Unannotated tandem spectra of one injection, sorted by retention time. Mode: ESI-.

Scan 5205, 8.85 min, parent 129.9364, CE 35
strong (>30%): 61.988
medium (5-30%): 50.941 51.050 88.040 97.931

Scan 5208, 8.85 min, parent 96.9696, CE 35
strong (>30%): 78.958
medium (5-30%): 79.957 96.969

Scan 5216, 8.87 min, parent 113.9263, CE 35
strong (>30%): 97.931 113.925
medium (5-30%): 50.920 101.884

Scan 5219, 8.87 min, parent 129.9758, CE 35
strong (>30%): 61.988
medium (5-30%): 61.223 88.040 112.056 118.591
weak (<5%): 116.432

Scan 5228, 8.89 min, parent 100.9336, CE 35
strong (>30%): 51.109 56.570 59.093 59.397 64.934 68.567 70.192 86.363 90.493 100.933

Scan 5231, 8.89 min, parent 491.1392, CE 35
strong (>30%): 100.933 130.943

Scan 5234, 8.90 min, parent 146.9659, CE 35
strong (>30%): 61.988
medium (5-30%): 100.933 102.931 102.937
weak (<5%): 89.024 146.965

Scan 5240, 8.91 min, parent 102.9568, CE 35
strong (>30%): 51.013 51.068 53.999 55.003 58.927 62.071 64.020 68.924 71.953 73.077 73.901 76.090 79.022 80.064 82.082 88.060 91.882 91.918 93.078 95.888 98.025 100.077

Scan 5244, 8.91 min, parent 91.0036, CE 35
strong (>30%): 54.847 84.558 89.461

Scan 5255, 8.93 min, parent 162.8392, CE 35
strong (>30%): 162.838
medium (5-30%): 116.920 118.992
weak (<5%): 107.089

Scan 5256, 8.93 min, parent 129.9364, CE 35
strong (>30%): 61.988
medium (5-30%): 57.008 74.881 88.040 90.972 97.931 97.956 112.000

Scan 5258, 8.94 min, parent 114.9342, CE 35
strong (>30%): 97.931 114.933
medium (5-30%): 67.218 67.373 96.071 102.362 110.362

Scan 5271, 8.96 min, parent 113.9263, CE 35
strong (>30%): 97.931 113.926
medium (5-30%): 51.266 58.304 66.734 68.295 72.830 72.845 95.525

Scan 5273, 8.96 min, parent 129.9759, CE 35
strong (>30%): 61.988
medium (5-30%): 88.040 117.924
weak (<5%): 83.963 98.938

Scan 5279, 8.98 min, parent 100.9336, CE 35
strong (>30%): 51.068 73.010 90.113 93.085 100.933

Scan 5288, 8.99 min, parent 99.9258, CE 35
strong (>30%): 99.925
medium (5-30%): 50.628 50.722 51.459 61.990 62.610 65.771 75.205 75.208 78.732 81.852 98.400

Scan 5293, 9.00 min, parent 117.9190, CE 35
strong (>30%): 99.925 100.925
medium (5-30%): 101.924 117.918

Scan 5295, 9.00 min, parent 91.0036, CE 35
strong (>30%): 50.916 52.044 54.865 57.579 72.550 77.073 83.847

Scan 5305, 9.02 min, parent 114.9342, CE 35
strong (>30%): 97.931 114.933
medium (5-30%): 52.661 87.299

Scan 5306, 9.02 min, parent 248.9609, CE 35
strong (>30%): 112.985
medium (5-30%): 92.919 136.909

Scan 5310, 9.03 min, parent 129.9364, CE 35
strong (>30%): 61.988
medium (5-30%): 84.875 88.040 92.015

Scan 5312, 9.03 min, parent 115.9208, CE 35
strong (>30%): 99.925 115.920

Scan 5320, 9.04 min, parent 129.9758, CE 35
strong (>30%): 61.988
medium (5-30%): 88.040
weak (<5%): 61.937

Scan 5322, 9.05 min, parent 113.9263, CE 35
strong (>30%): 97.931 113.925
medium (5-30%): 50.713 52.916 73.235 75.779 84.385 96.246

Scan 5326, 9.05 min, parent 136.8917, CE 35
strong (>30%): 93.034
medium (5-30%): 136.891

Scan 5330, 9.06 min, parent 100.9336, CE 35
strong (>30%): 51.050 51.942 61.094 100.933

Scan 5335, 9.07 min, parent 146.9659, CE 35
strong (>30%): 61.988 102.931
medium (5-30%): 102.937 102.948
weak (<5%): 100.932

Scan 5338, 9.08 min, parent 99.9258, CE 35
strong (>30%): 99.925
medium (5-30%): 53.530 55.134 55.349 58.832 61.960 78.934 79.613 95.163

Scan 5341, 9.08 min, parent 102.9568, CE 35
strong (>30%): 54.523 58.032 66.162 90.515 90.841 101.311

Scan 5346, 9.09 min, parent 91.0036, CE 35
strong (>30%): 50.324 55.805 64.048 68.342 70.233 75.718 79.948

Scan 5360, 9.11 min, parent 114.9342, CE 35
strong (>30%): 97.931 114.933
medium (5-30%): 52.024 85.980

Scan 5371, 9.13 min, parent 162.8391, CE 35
strong (>30%): 162.838
medium (5-30%): 99.925 118.029 118.992
weak (<5%): 64.973 80.111 148.124 150.118

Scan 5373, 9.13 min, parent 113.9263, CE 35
strong (>30%): 97.931 113.926
medium (5-30%): 51.235 76.479 80.075

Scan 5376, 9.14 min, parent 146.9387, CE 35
strong (>30%): 61.988 102.931
medium (5-30%): 100.933 102.937 102.948

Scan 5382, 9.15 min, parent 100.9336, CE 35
strong (>30%): 62.045 83.885 100.933

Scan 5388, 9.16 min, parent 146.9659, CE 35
strong (>30%): 61.988
medium (5-30%): 100.933 102.931
weak (<5%): 102.937

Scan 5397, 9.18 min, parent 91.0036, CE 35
strong (>30%): 60.339 68.069 69.540

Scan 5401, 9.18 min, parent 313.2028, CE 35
strong (>30%): 269.001
medium (5-30%): 213.012 241.006 313.200

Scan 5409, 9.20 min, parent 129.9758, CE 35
strong (>30%): 61.988
weak (<5%): 88.040

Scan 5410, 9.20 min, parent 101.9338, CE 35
strong (>30%): 50.533 57.333 57.936 58.961 59.687 65.314 75.385 81.250

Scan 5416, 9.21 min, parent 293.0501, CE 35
strong (>30%): 149.009 247.043
medium (5-30%): 96.992 105.017 133.012 155.014 169.015 227.036
weak (<5%): 153.018 229.032

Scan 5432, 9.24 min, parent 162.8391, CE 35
strong (>30%): 162.838
medium (5-30%): 118.029
weak (<5%): 53.077 118.992 143.814 150.845

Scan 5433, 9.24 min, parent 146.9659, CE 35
strong (>30%): 61.988
medium (5-30%): 100.933 102.931 102.937 146.965

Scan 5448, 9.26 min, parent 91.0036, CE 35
strong (>30%): 68.699 79.515

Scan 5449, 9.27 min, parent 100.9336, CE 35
strong (>30%): 59.386 61.893 91.981 100.933

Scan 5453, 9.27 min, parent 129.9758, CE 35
strong (>30%): 61.988
weak (<5%): 88.039

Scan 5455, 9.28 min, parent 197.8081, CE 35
strong (>30%): 160.841 162.838 197.807
medium (5-30%): 68.995 103.976 112.985 129.055

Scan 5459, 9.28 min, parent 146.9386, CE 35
strong (>30%): 61.988
medium (5-30%): 102.931 102.937

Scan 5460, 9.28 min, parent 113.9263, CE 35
strong (>30%): 97.931 113.925
medium (5-30%): 54.962 68.091 85.107 97.074

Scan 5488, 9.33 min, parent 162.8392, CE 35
strong (>30%): 162.838
weak (<5%): 95.874 118.029 118.992 119.049 159.126

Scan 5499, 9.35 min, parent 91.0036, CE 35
strong (>30%): 50.302 51.004 55.381 63.156 70.592 78.244 82.578 87.851 89.366

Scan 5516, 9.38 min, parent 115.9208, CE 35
strong (>30%): 99.925 115.920

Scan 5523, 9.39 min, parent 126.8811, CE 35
strong (>30%): 63.922 73.093 80.052 87.906 126.880

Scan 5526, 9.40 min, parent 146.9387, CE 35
strong (>30%): 61.988
medium (5-30%): 102.931
weak (<5%): 102.937

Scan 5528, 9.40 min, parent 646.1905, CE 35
strong (>30%): 570.170
medium (5-30%): 511.156 526.180 646.186

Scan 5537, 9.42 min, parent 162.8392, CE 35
strong (>30%): 162.838
weak (<5%): 58.023 82.101 91.055 98.912 115.903 118.029 118.991 124.165 140.979 148.043

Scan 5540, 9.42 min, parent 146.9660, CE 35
strong (>30%): 61.988
medium (5-30%): 102.931
weak (<5%): 102.937 102.948

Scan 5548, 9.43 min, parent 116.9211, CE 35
strong (>30%): 99.925
medium (5-30%): 100.925

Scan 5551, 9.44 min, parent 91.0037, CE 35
strong (>30%): 50.970 65.991 77.047

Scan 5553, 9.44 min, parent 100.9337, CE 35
strong (>30%): 54.670 54.794 55.118 67.199 73.320 75.555 76.950 81.485 82.231

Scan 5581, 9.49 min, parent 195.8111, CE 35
strong (>30%): 160.841 195.810
medium (5-30%): 118.029 128.034
weak (<5%): 151.997

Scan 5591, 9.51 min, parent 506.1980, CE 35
strong (>30%): 100.933 130.943

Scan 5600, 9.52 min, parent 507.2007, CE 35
strong (>30%): 100.933 101.933 130.943
medium (5-30%): 131.943

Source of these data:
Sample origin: Homo sapiens
MS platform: Thermo Fusion Tribrid Orbitrap
Material: colon biopsy
Treatment: none (non-IBD control)
Clinical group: non-IBD control
Sample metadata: chromatography: Reversed phase; ACQUITY UPLC CSH C18 (100 x 1 mm, 1.7 um); sample source: Biopsy; factor: Control
Data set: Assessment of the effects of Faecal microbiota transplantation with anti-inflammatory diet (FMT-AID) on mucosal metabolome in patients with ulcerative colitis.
